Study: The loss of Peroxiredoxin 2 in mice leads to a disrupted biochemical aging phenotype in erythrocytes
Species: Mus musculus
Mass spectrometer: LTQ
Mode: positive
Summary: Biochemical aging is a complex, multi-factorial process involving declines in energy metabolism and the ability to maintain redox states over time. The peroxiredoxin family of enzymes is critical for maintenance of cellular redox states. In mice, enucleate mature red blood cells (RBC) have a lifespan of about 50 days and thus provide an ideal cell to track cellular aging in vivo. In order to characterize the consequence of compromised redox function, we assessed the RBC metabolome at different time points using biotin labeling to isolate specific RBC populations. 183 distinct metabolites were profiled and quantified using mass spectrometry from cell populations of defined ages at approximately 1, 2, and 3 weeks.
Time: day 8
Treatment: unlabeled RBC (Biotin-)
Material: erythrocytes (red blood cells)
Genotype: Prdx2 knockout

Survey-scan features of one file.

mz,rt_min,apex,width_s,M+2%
394.4,0.24,2.4e4,4,-
148.1,0.29,5.4e4,3,-
280.0,0.29,2.6e4,2,-
278.3,0.36,1.2e4,9,-
150.3,0.52,5.6e4,4,-
180.1,0.53,4.2e4,4,-
164.1,0.53,3.8e4,4,-
394.4,0.53,3.1e4,8,-
234.1,0.54,5.3e4,4,-
194.1,0.54,2.9e4,3,-
278.3,0.54,2.0e4,2,-
235.0,0.54,1.9e4,5,-
206.1,0.54,1.7e4,2,-
299.2,0.54,1.6e4,9,-
120.2,0.54,3.3e4,4,-
162.2,0.54,2.9e4,3,-
236.0,0.54,1.1e4,5,-
135.0,0.55,6.9e4,4,-
132.2,0.55,1.7e4,4,-
231.0,0.55,1.3e4,5,-
163.0,0.56,5.2e4,4,-
178.9,0.56,3.4e4,5,-
239.1,0.58,2.1e4,7,-
388.7,0.58,1.7e4,2,-
273.1,0.58,1.6e4,3,-
351.0,0.58,1.1e4,2,-
155.0,0.59,4.7e4,7,-
289.0,0.59,3.3e4,3,-
221.0,0.59,2.4e4,3,-
440.7,0.59,2.2e4,3,-
372.8,0.59,2.1e4,2,-
356.8,0.59,1.8e4,2,-
508.7,0.59,1.7e4,3,-
576.7,0.59,1.6e4,5,-
140.1,0.59,1.5e4,6,-
424.7,0.59,1.4e4,2,-
136.2,0.59,4.1e4,10,-
237.0,0.59,2.2e4,5,-
304.9,0.59,2.0e4,3,-
524.7,0.59,1.8e4,2,-
592.6,0.59,1.6e4,2,-
375.0,0.59,1.5e4,2,-
644.7,0.59,1.4e4,2,-
717.9,0.60,1.9e4,2,-
456.8,0.60,1.4e4,2,-
340.9,0.60,1.3e4,3,-
577.0,0.60,1.2e4,4,-
141.1,0.61,2.7e4,9,-
447.8,0.61,1.5e4,5,-
608.7,0.61,1.3e4,5,-
802.6,0.61,5.4e4,4,-
417.4,0.61,4.9e4,5,-
886.5,0.61,4.2e4,3,-
684.6,0.61,3.9e4,4,-
442.8,0.61,2.4e4,2,-
466.9,0.61,1.1e4,2,-
298.2,0.62,7.2e4,7,-
430.8,0.62,4.0e4,4,-
668.6,0.62,3.1e4,5,-
301.1,0.62,3.1e4,1,-
311.8,0.62,2.1e4,4,-
255.1,0.62,2.1e4,7,-
938.3,0.62,1.9e4,4,-
920.5,0.62,1.7e4,4,-
988.3,0.62,1.2e4,2,-
818.5,0.63,7.1e4,3,-
582.7,0.63,7.0e4,4,-
650.6,0.63,6.5e4,4,-
716.6,0.63,6.0e4,3,-
836.5,0.63,5.0e4,3,-
870.6,0.63,4.0e4,3,-
718.6,0.63,3.9e4,4,-
786.5,0.63,3.5e4,4,-
498.7,0.63,3.4e4,5,-
970.5,0.63,3.1e4,2,-
566.7,0.63,2.8e4,4,-
816.6,0.63,2.7e4,4,-
884.5,0.63,2.4e4,3,-
882.6,0.63,1.9e4,3,-
693.3,0.63,1.7e4,3,-
894.4,0.63,1.2e4,4,-
336.3,0.63,1.1e4,2,-
564.5,0.63,7.1e4,3,-
700.6,0.63,6.4e4,2,-
648.5,0.63,6.0e4,2,-
798.4,0.63,5.3e4,3,-
902.5,0.63,5.2e4,3,-
800.5,0.63,4.9e4,3,-
852.5,0.63,4.4e4,2,-
732.5,0.63,3.8e4,3,-
792.6,0.63,3.7e4,3,-
866.4,0.63,3.7e4,3,-
708.5,0.63,3.5e4,3,-
918.4,0.63,3.4e4,3,-
596.4,0.63,3.1e4,2,-
674.6,0.63,3.1e4,3,-
724.4,0.63,3.0e4,4,-
638.7,0.63,2.7e4,2,-
634.6,0.63,2.6e4,2,-
869.7,0.63,2.5e4,4,-
760.1,0.63,2.3e4,3,-
877.5,0.63,2.2e4,2,-
858.6,0.63,2.1e4,2,-
736.5,0.63,1.9e4,4,-
876.6,0.63,1.7e4,2,-
900.6,0.63,1.6e4,2,-
908.9,0.63,1.6e4,3,-
578.6,0.64,7.2e4,3,-
209.0,0.64,7.1e4,3,-
496.7,0.64,6.8e4,3,-
784.5,0.64,5.6e4,3,-
290.8,0.64,5.4e4,4,-
362.8,0.64,5.2e4,4,-
276.9,0.64,5.1e4,3,-
656.6,0.64,4.8e4,2,-
733.4,0.64,4.6e4,2,-
768.5,0.64,4.3e4,4,-
801.5,0.64,4.3e4,2,-
664.6,0.64,4.2e4,2,-
741.6,0.64,4.0e4,3,-
662.5,0.64,4.0e4,3,-
622.6,0.64,4.0e4,3,-
758.6,0.64,3.9e4,3,-
690.5,0.64,3.8e4,2,-
808.6,0.64,3.6e4,2,-
904.4,0.64,3.1e4,1,-
607.6,0.64,3.0e4,3,-
512.7,0.64,2.8e4,4,-
698.0,0.64,2.6e4,2,-
292.8,0.64,2.4e4,4,-
892.5,0.64,2.3e4,2,-
776.6,0.64,2.2e4,2,-
910.5,0.64,1.6e4,2,-
448.8,0.64,1.6e4,5,-
550.6,0.64,1.4e4,3,-
950.4,0.64,1.4e4,2,-
791.7,0.64,1.3e4,2,-
484.7,0.65,7.2e4,1,-
536.8,0.65,6.2e4,1,-
520.7,0.65,6.0e4,2,-
236.1,0.65,5.2e4,2,-
740.5,0.65,4.9e4,2,-
706.6,0.65,4.8e4,2,-
688.5,0.65,4.7e4,1,-
672.7,0.65,4.1e4,3,-
756.6,0.65,4.0e4,2,-
704.5,0.65,3.9e4,1,-
554.6,0.65,3.6e4,3,-
538.5,0.65,3.5e4,2,-
746.3,0.65,3.4e4,2,-
669.8,0.65,3.4e4,2,-
794.7,0.65,3.4e4,2,-
820.5,0.65,3.4e4,4,-
652.4,0.65,3.3e4,2,-
678.5,0.65,3.3e4,2,-
610.6,0.65,3.3e4,2,-
594.6,0.65,3.1e4,3,-
680.5,0.65,3.1e4,2,-
500.7,0.65,3.0e4,2,-
526.5,0.65,3.0e4,2,-
754.6,0.65,3.0e4,3,-
702.5,0.65,3.0e4,2,-
583.9,0.65,3.0e4,3,-
589.5,0.65,2.9e4,2,-
588.6,0.65,2.8e4,2,-
360.8,0.65,2.7e4,3,-
433.1,0.65,2.7e4,5,-
573.0,0.65,2.6e4,2,-
775.6,0.65,2.5e4,4,-
555.5,0.65,2.5e4,2,-
641.4,0.65,2.5e4,3,-
569.9,0.65,2.4e4,2,-
442.6,0.65,2.4e4,4,-
606.7,0.65,2.4e4,3,-
539.7,0.65,2.3e4,3,-
418.5,0.65,2.3e4,3,-
590.5,0.65,2.2e4,3,-
731.6,0.65,2.1e4,3,-
720.5,0.65,2.0e4,2,-
605.6,0.65,2.0e4,3,-
848.2,0.65,2.0e4,3,-
826.4,0.65,1.9e4,4,-
503.6,0.65,1.9e4,3,-
489.9,0.65,1.9e4,3,-
810.6,0.65,1.9e4,3,-
470.6,0.65,1.9e4,3,-
770.5,0.65,1.8e4,2,-
651.5,0.65,1.7e4,4,-
880.5,0.65,1.6e4,3,-
960.5,0.65,1.5e4,3,-
872.6,0.65,1.5e4,1,-
738.9,0.65,1.3e4,2,-
256.3,0.65,1.2e4,3,-
248.9,0.65,7.1e4,2,-
233.0,0.65,6.8e4,2,-
165.0,0.65,6.6e4,2,-
113.0,0.65,6.2e4,1,-
542.6,0.65,5.4e4,2,-
584.6,0.65,5.2e4,2,-
604.2,0.65,4.9e4,2,-
454.6,0.65,4.7e4,2,-
643.7,0.65,4.6e4,2,-
691.5,0.65,4.4e4,3,-
568.1,0.65,4.4e4,2,-
748.5,0.65,4.3e4,3,-
612.5,0.65,3.8e4,1,-
213.1,0.65,3.7e4,2,-
558.6,0.65,3.7e4,2,-
628.3,0.65,3.7e4,2,-
471.0,0.65,3.4e4,5,-
764.6,0.65,3.4e4,2,-
838.4,0.65,3.4e4,2,-
560.6,0.65,3.3e4,3,-
727.5,0.65,3.3e4,2,-
267.0,0.65,3.3e4,2,-
235.0,0.65,3.2e4,2,-
161.1,0.65,3.1e4,2,-
574.7,0.65,3.1e4,2,-
250.9,0.65,2.9e4,2,-
183.1,0.65,2.8e4,5,-
586.6,0.65,2.8e4,1,-
914.5,0.65,2.6e4,2,-
486.6,0.65,2.6e4,2,-
658.3,0.65,2.6e4,4,-
522.8,0.65,2.6e4,2,-
541.6,0.65,2.5e4,2,-
710.2,0.65,2.4e4,2,-
608.4,0.65,2.4e4,2,-
504.5,0.65,2.3e4,2,-
660.4,0.65,2.2e4,2,-
540.6,0.65,2.1e4,2,-
556.9,0.65,2.1e4,2,-
676.7,0.65,2.0e4,2,-
621.6,0.65,2.0e4,2,-
778.9,0.65,2.0e4,2,-
592.5,0.65,2.0e4,2,-
570.7,0.65,1.9e4,1,-
661.6,0.65,1.9e4,3,-
476.7,0.65,1.9e4,2,-
376.7,0.65,1.8e4,2,-
257.0,0.65,1.7e4,2,-
844.7,0.65,1.7e4,3,-
963.6,0.65,1.7e4,3,-
499.9,0.65,1.7e4,2,-
520.0,0.65,1.7e4,2,-
413.8,0.65,1.6e4,3,-
459.0,0.65,1.6e4,2,-
544.6,0.65,1.5e4,3,-
655.4,0.65,1.5e4,2,-
642.8,0.65,1.5e4,2,-
492.7,0.65,1.3e4,2,-
420.8,0.65,1.3e4,1,-
322.9,0.65,1.2e4,2,-
185.1,0.66,7.1e4,9,-
156.1,0.66,5.9e4,1,-
128.1,0.66,5.9e4,2,-
143.1,0.66,5.8e4,2,-
198.2,0.66,5.2e4,1,-
164.1,0.66,4.9e4,3,-
115.0,0.66,4.1e4,1,-
399.1,0.66,3.8e4,1,-
482.8,0.66,3.1e4,2,-
194.0,0.66,2.9e4,2,-
229.0,0.66,2.8e4,3,-
272.9,0.66,2.4e4,2,-
252.0,0.66,2.3e4,2,-
144.1,0.66,2.3e4,2,-
178.1,0.66,2.2e4,2,-
370.9,0.66,2.1e4,24,-
247.1,0.66,2.0e4,2,-
231.1,0.66,2.0e4,2,-
271.0,0.66,1.8e4,2,-
317.2,0.66,1.5e4,5,-
296.8,0.66,1.5e4,3,-
352.3,0.66,1.4e4,3,-
330.8,0.66,1.2e4,4,-
364.8,0.66,1.2e4,2,-
224.0,0.66,2.2e4,3,-
225.1,0.67,4.1e4,4,-
321.0,0.67,3.3e4,2,-
201.2,0.68,6.9e4,4,-
383.7,0.68,5.3e4,2,-
373.3,0.68,4.8e4,2,-
312.9,0.68,4.3e4,5,-
258.2,0.68,3.8e4,3,-
306.8,0.68,3.3e4,3,-
160.1,0.68,1.7e4,3,-
276.2,0.68,1.4e4,2,-
263.1,0.68,1.4e4,4,-
309.1,0.68,1.2e4,2,-
334.9,0.68,3.5e4,3,-
200.2,0.68,3.0e4,4,-
337.2,0.68,1.9e4,3,-
218.1,0.68,1.7e4,4,-
212.1,0.68,1.4e4,5,-
293.1,0.68,1.2e4,2,-
219.2,0.69,5.2e4,4,-
383.0,0.69,1.7e4,3,-
354.4,0.69,1.5e4,4,-
173.1,0.70,5.4e4,7,-
248.1,0.70,3.7e4,2,-
228.1,0.70,3.0e4,8,-
355.0,0.70,2.9e4,3,-
204.1,0.70,7.1e4,4,-
130.3,0.70,2.4e4,10,-
345.8,0.71,2.3e4,2,-
372.1,0.71,1.8e4,3,-
159.1,0.72,4.8e4,3,-
284.4,0.72,2.9e4,2,-
325.3,0.73,1.4e4,12,-
446.8,0.73,1.4e4,3,-
489.1,0.73,1.5e4,2,-
454.9,0.74,5.4e4,3,-
138.1,0.74,4.9e4,2,-
323.1,0.74,2.8e4,2,-
552.7,0.74,1.1e4,2,-
191.1,0.74,1.9e4,4,-
272.1,0.75,1.6e4,3,-
310.0,0.76,7.0e4,5,-
394.4,0.76,3.9e4,5,-
379.2,0.76,2.5e4,3,-
255.1,0.76,1.2e4,10,-
244.2,0.77,1.7e4,2,-
427.1,0.77,1.6e4,3,-
263.1,0.78,2.4e4,3,-
247.1,0.78,1.5e4,7,-
190.1,0.78,1.4e4,4,-
283.1,0.78,1.3e4,15,-
369.3,0.79,2.5e4,6,-
345.1,0.79,2.0e4,4,-
144.1,0.79,5.7e4,3,-
252.1,0.79,2.5e4,2,-
268.1,0.79,2.3e4,3,-
370.4,0.79,1.2e4,5,-
306.0,0.82,1.6e4,3,-
246.1,0.82,5.9e4,4,-
346.0,0.82,2.1e4,5,-
324.2,0.83,6.4e4,5,-
430.9,0.84,6.1e4,3,7
335.0,0.84,4.2e4,3,-
292.0,0.84,3.5e4,3,-
175.1,0.84,3.1e4,4,-
308.9,0.84,2.3e4,4,-
269.1,0.85,3.0e4,3,-
330.0,0.85,1.3e4,7,-
314.1,0.85,1.3e4,4,-
198.1,0.88,6.6e4,3,-
177.1,0.88,1.4e4,4,-
301.1,0.88,1.2e4,3,-
578.0,0.88,1.7e4,2,-
278.2,0.89,4.8e4,3,-
157.1,0.89,3.8e4,9,-
245.1,0.90,1.5e4,3,-
248.1,0.91,7.0e4,2,-
235.1,0.91,1.6e4,13,-
249.1,0.93,2.1e4,3,-
394.4,0.95,2.5e4,5,-
277.1,0.96,1.9e4,2,-
231.1,0.97,6.4e4,2,-
227.1,0.97,2.1e4,3,-
244.0,0.97,6.7e4,2,-
487.0,0.97,1.2e4,1,-
216.2,0.98,1.7e4,8,-
162.1,1.00,6.6e4,2,-
484.3,1.00,4.4e4,4,6
224.0,1.00,2.0e4,4,-
233.1,1.00,1.6e4,3,-
329.7,1.00,1.1e4,3,-
133.1,1.00,5.7e4,2,-
218.1,1.00,1.8e4,4,-
212.1,1.01,1.4e4,3,-
234.0,1.02,2.5e4,13,-
186.1,1.02,6.4e4,9,-
217.1,1.02,5.0e4,3,-
130.1,1.03,6.6e4,2,-
407.1,1.05,2.6e4,1,28
428.0,1.07,3.8e4,8,-
526.9,1.07,3.7e4,9,11
484.3,1.08,1.8e4,2,-
229.8,1.09,5.2e4,2,-
256.1,1.09,3.6e4,2,-
192.1,1.09,3.4e4,2,-
563.8,1.09,3.0e4,1,-
276.0,1.09,1.5e4,2,-
255.1,1.09,1.2e4,15,-
372.2,1.09,1.2e4,2,-
267.6,1.09,1.1e4,2,-
317.9,1.09,1.1e4,2,-
355.5,1.09,1.1e4,2,-
158.2,1.10,2.6e4,2,-
226.1,1.10,2.4e4,2,-
491.0,1.10,1.7e4,2,-
271.0,1.10,1.5e4,2,-
356.9,1.10,1.4e4,3,-
257.1,1.10,1.1e4,2,-
386.1,1.10,1.1e4,3,-
279.8,1.11,4.5e4,2,-
108.1,1.11,2.9e4,2,-
229.3,1.11,2.2e4,2,-
247.1,1.11,1.7e4,2,-
